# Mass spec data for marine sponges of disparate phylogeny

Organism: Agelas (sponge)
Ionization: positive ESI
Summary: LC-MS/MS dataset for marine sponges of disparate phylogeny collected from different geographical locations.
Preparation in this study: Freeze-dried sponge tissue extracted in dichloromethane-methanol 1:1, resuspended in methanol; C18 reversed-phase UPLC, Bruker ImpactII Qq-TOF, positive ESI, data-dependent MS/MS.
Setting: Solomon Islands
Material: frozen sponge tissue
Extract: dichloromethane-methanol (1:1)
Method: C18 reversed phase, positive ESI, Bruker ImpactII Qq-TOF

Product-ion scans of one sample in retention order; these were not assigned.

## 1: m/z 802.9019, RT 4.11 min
WEAK (<10%) | 404.957	74.071	328.892	330.890	323.038
MEDIUM (10-30%) | 405.952	402.959
VERY STRONG (>70%) | 401.956	403.954

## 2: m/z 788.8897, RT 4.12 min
WEAK (<10%) | 404.956	74.071	328.892	330.891	323.037
MEDIUM (10-30%) | 405.952	402.959
VERY STRONG (>70%) | 403.954	401.956

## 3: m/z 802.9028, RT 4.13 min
WEAK (<10%) | 404.956	328.892	330.890	74.071	323.037	372.912
MEDIUM (10-30%) | 405.952	402.958
VERY STRONG (>70%) | 403.954	401.956

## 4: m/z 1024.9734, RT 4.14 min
WEAK (<10%) | 402.958	406.955	74.071	330.890
MEDIUM (10-30%) | 404.956
STRONG (30-70%) | 401.956	405.951
VERY STRONG (>70%) | 403.954

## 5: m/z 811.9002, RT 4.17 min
WEAK (<10%) | 332.888	74.071	330.890	325.035
MEDIUM (10-30%) | 406.955	404.956
STRONG (30-70%) | 403.953
VERY STRONG (>70%) | 405.952

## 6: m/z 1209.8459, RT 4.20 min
WEAK (<10%) | 804.904	402.959	808.900	406.954	807.904
MEDIUM (10-30%) | 404.957	806.901
STRONG (30-70%) | 401.956	405.952
VERY STRONG (>70%) | 403.953

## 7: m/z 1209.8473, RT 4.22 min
WEAK (<10%) | 804.902	402.959	808.899	406.955	807.905
MEDIUM (10-30%) | 404.957	806.901
STRONG (30-70%) | 401.956	405.952
VERY STRONG (>70%) | 403.954

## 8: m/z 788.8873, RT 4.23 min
WEAK (<10%) | 74.071	330.889	404.957	328.891	389.939
MEDIUM (10-30%) | 405.952	402.958
VERY STRONG (>70%) | 401.956	403.954

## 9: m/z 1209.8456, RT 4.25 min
WEAK (<10%) | 806.901	402.959	808.899	804.905	406.955	807.907
MEDIUM (10-30%) | 404.958
STRONG (30-70%) | 401.957	405.953
VERY STRONG (>70%) | 403.954

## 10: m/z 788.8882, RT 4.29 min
WEAK (<10%) | 404.957	330.890	328.891	74.071	387.941
MEDIUM (10-30%) | 405.953	402.958
VERY STRONG (>70%) | 403.954	401.956

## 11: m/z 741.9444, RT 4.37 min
WEAK (<10%) | 341.999	216.968	171.939	218.966	168.064
MEDIUM (10-30%) | 340.000
STRONG (30-70%) | 217.963
VERY STRONG (>70%) | 215.965	338.997	340.996

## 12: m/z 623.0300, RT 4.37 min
MEDIUM (10-30%) | 475.994	455.987	413.976	415.972	403.956
STRONG (30-70%) | 477.990	393.972	558.016
VERY STRONG (>70%) | 623.034	540.005

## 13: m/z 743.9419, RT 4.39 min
WEAK (<10%) | 216.968	218.966	168.065	173.937
MEDIUM (10-30%) | 340.001	341.998
VERY STRONG (>70%) | 217.963	340.995	215.965	338.997

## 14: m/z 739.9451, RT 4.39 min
WEAK (<10%) | 216.968	341.998	168.064	171.939	173.937
MEDIUM (10-30%) | 340.000
STRONG (30-70%) | 217.963	340.995
VERY STRONG (>70%) | 338.997	215.965

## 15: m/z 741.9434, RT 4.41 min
WEAK (<10%) | 341.998	216.968	218.966	168.065	171.939
MEDIUM (10-30%) | 340.000
VERY STRONG (>70%) | 215.965	338.997	217.963	340.995

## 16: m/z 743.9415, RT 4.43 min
WEAK (<10%) | 216.969	218.967	168.065	171.939
MEDIUM (10-30%) | 340.000	341.998
STRONG (30-70%) | 338.997
VERY STRONG (>70%) | 217.963	215.965	340.995

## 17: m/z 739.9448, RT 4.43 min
WEAK (<10%) | 216.969	341.999	171.939	168.065	218.966
MEDIUM (10-30%) | 340.000
STRONG (30-70%) | 217.963	340.996
VERY STRONG (>70%) | 215.965	338.997

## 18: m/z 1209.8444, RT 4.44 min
WEAK (<10%) | 806.902	808.901	402.959	804.903	406.954	807.906
MEDIUM (10-30%) | 404.957
STRONG (30-70%) | 401.956	405.952
VERY STRONG (>70%) | 403.954

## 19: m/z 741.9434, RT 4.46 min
WEAK (<10%) | 216.968	341.999	218.966	168.065	171.938
MEDIUM (10-30%) | 340.001
STRONG (30-70%) | 340.995
VERY STRONG (>70%) | 215.965	338.997	217.963

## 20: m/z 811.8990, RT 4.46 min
WEAK (<10%) | 332.888	74.071	330.890	325.035
MEDIUM (10-30%) | 406.955	404.956
STRONG (30-70%) | 403.954
VERY STRONG (>70%) | 405.952

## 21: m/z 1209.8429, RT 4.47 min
WEAK (<10%) | 402.958	406.954	804.904	808.899	807.905
MEDIUM (10-30%) | 404.956	806.901
STRONG (30-70%) | 401.956	405.952
VERY STRONG (>70%) | 403.954

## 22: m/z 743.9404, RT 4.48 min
WEAK (<10%) | 216.969	218.966	168.065	173.936
MEDIUM (10-30%) | 340.000	341.998
STRONG (30-70%) | 338.997
VERY STRONG (>70%) | 217.963	215.965	340.995

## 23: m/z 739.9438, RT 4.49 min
WEAK (<10%) | 216.968	341.998	168.065	171.939	218.966
MEDIUM (10-30%) | 340.000
STRONG (30-70%) | 217.963	340.995
VERY STRONG (>70%) | 215.965	338.997

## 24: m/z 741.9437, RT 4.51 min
WEAK (<10%) | 341.998	216.968	218.966	171.939	168.065
MEDIUM (10-30%) | 340.000
STRONG (30-70%) | 340.995
VERY STRONG (>70%) | 215.965	338.997	217.963

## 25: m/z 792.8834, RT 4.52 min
WEAK (<10%) | 330.890	402.959	74.072	406.956	328.892	389.938
MEDIUM (10-30%) | 404.957
STRONG (30-70%) | 405.952	401.956
VERY STRONG (>70%) | 403.954

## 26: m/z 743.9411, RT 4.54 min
WEAK (<10%) | 216.968	218.966	168.065	171.939
MEDIUM (10-30%) | 340.000	341.999
STRONG (30-70%) | 338.997
VERY STRONG (>70%) | 217.963	340.995	215.965

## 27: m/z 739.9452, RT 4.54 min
WEAK (<10%) | 216.968	341.998	171.939	168.065	218.966
MEDIUM (10-30%) | 340.001
STRONG (30-70%) | 340.995	217.963
VERY STRONG (>70%) | 338.997	215.965

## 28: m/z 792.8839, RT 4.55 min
WEAK (<10%) | 330.890	74.071	402.958	406.956	389.939	332.887
MEDIUM (10-30%) | 404.957
STRONG (30-70%) | 405.952	401.956
VERY STRONG (>70%) | 403.954

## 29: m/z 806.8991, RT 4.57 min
WEAK (<10%) | 74.071	330.889	402.958	406.955	328.892	332.888
MEDIUM (10-30%) | 404.956
STRONG (30-70%) | 401.955	405.951
VERY STRONG (>70%) | 403.953

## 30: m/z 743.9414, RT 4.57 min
WEAK (<10%) | 218.966	216.968	168.065	173.936
MEDIUM (10-30%) | 340.000	341.998
VERY STRONG (>70%) | 217.962	340.995	215.965	338.997

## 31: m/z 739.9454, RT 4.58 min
WEAK (<10%) | 216.968	341.998	171.939	168.066	218.967
MEDIUM (10-30%) | 340.001
STRONG (30-70%) | 217.963	340.995
VERY STRONG (>70%) | 215.965	338.997

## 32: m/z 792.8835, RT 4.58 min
WEAK (<10%) | 330.890	402.959	74.071	406.955	328.892	332.889
MEDIUM (10-30%) | 404.956
STRONG (30-70%) | 405.951	401.956
VERY STRONG (>70%) | 403.954

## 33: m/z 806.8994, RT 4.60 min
WEAK (<10%) | 330.889	74.071	402.958	406.954	328.891	332.887
MEDIUM (10-30%) | 404.956
STRONG (30-70%) | 401.955	405.951
VERY STRONG (>70%) | 403.953

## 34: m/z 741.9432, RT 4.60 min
WEAK (<10%) | 341.999	216.968	218.966	168.065	171.938
MEDIUM (10-30%) | 340.000
VERY STRONG (>70%) | 338.997	215.965	340.995	217.963

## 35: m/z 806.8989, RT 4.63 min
WEAK (<10%) | 330.890	74.071	402.959	406.955	328.892	332.887
MEDIUM (10-30%) | 404.956
STRONG (30-70%) | 401.956	405.952
VERY STRONG (>70%) | 403.954

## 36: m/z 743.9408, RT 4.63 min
WEAK (<10%) | 216.968	218.966	168.066	171.938
MEDIUM (10-30%) | 341.998	340.001
VERY STRONG (>70%) | 217.963	340.995	338.997	215.965

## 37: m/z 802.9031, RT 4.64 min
WEAK (<10%) | 404.957	74.071	328.892	330.889	323.037
MEDIUM (10-30%) | 405.952	402.958
VERY STRONG (>70%) | 401.955	403.954

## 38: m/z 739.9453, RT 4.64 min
WEAK (<10%) | 216.968	341.999	171.939	168.065	218.967
MEDIUM (10-30%) | 340.001
STRONG (30-70%) | 340.995	217.963
VERY STRONG (>70%) | 338.997	215.965

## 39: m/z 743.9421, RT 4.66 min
WEAK (<10%) | 216.969	218.966	168.065	171.939
MEDIUM (10-30%) | 340.000	341.998
VERY STRONG (>70%) | 217.963	340.995	215.965	338.997

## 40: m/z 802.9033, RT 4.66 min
WEAK (<10%) | 404.957	330.890	328.892	74.071	323.038
MEDIUM (10-30%) | 405.952	402.959
VERY STRONG (>70%) | 401.956	403.954

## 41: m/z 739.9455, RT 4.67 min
WEAK (<10%) | 216.968	341.999	171.939	218.967	173.936
MEDIUM (10-30%) | 340.000
STRONG (30-70%) | 217.963	340.995
VERY STRONG (>70%) | 338.997	215.965

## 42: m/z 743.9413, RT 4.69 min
WEAK (<10%) | 216.968	218.966	171.939	168.065
MEDIUM (10-30%) | 341.999	340.001
VERY STRONG (>70%) | 340.996	217.963	215.965	338.997

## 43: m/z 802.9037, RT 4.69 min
WEAK (<10%) | 404.957	328.892	330.890	74.071	323.037
MEDIUM (10-30%) | 405.952	402.959
VERY STRONG (>70%) | 403.954	401.956

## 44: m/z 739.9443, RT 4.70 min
WEAK (<10%) | 340.000	216.968	342.000	168.065	218.966	171.938
STRONG (30-70%) | 217.963	340.996
VERY STRONG (>70%) | 215.965	338.997

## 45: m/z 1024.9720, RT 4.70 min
WEAK (<10%) | 402.958	406.955	74.071	330.890
MEDIUM (10-30%) | 404.957
STRONG (30-70%) | 401.956	405.952
VERY STRONG (>70%) | 403.954

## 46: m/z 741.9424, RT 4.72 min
WEAK (<10%) | 341.999	216.968	218.966	168.065	171.939
MEDIUM (10-30%) | 340.001
VERY STRONG (>70%) | 215.965	338.997	340.996	217.963

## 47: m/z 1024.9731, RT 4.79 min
WEAK (<10%) | 402.958	406.954	74.071	330.889
MEDIUM (10-30%) | 404.956
STRONG (30-70%) | 401.955	405.951
VERY STRONG (>70%) | 403.953

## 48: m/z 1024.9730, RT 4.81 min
WEAK (<10%) | 402.958	406.954	74.071	330.891
MEDIUM (10-30%) | 404.956
STRONG (30-70%) | 401.955	405.952
VERY STRONG (>70%) | 403.953

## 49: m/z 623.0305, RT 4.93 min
MEDIUM (10-30%) | 475.994	558.016	393.970	455.987	413.976	415.972	289.943
STRONG (30-70%) | 477.991
VERY STRONG (>70%) | 623.032	540.007

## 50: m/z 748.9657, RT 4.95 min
WEAK (<10%) | 330.890	404.957
MEDIUM (10-30%) | 405.952	345.027	401.955	347.025
STRONG (30-70%) | 403.953	173.091
VERY STRONG (>70%) | 346.021	344.024

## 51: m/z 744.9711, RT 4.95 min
WEAK (<10%) | 405.951	330.890	404.956	402.958
MEDIUM (10-30%) | 173.091	345.027
STRONG (30-70%) | 346.022	403.954	401.956
VERY STRONG (>70%) | 344.024

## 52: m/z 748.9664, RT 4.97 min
WEAK (<10%) | 404.957	330.890
MEDIUM (10-30%) | 405.952	345.027	401.956	347.025
STRONG (30-70%) | 403.954	173.092
VERY STRONG (>70%) | 346.022	344.024

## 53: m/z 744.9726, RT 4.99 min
WEAK (<10%) | 347.025	330.890	405.952	402.960
MEDIUM (10-30%) | 401.956	173.091	345.026
STRONG (30-70%) | 346.022	403.953
VERY STRONG (>70%) | 344.024

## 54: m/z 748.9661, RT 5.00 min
WEAK (<10%) | 404.956	330.889
MEDIUM (10-30%) | 405.951	345.027	347.025	401.956
STRONG (30-70%) | 403.953	173.091
VERY STRONG (>70%) | 346.021	344.023

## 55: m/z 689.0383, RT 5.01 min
WEAK (<10%) | 155.081	174.095
MEDIUM (10-30%) | 345.026	347.025
STRONG (30-70%) | 173.092
VERY STRONG (>70%) | 344.024	346.022

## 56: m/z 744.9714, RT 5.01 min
WEAK (<10%) | 345.027	347.025	74.071	404.956	405.951
MEDIUM (10-30%) | 403.954	401.956	173.091
STRONG (30-70%) | 346.022
VERY STRONG (>70%) | 344.024

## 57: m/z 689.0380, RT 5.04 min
WEAK (<10%) | 155.081
MEDIUM (10-30%) | 345.027	347.025
STRONG (30-70%) | 173.092
VERY STRONG (>70%) | 344.024	346.021

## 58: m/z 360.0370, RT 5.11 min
WEAK (<10%) | 188.110	128.071	82.065	100.076	189.086
MEDIUM (10-30%) | 141.102
STRONG (30-70%) | 360.037	358.040
VERY STRONG (>70%) | 187.107

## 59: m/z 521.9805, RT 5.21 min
WEAK (<10%) | 243.054	242.115	272.145
MEDIUM (10-30%) | 519.984	120.055	255.117
STRONG (30-70%) | 135.066	271.141	521.982
VERY STRONG (>70%) | 254.114

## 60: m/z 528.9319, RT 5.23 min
WEAK (<10%) | 508.924	278.091
MEDIUM (10-30%) | 528.933	510.921	261.065	260.081	526.934	135.066	512.919
VERY STRONG (>70%) | 243.054
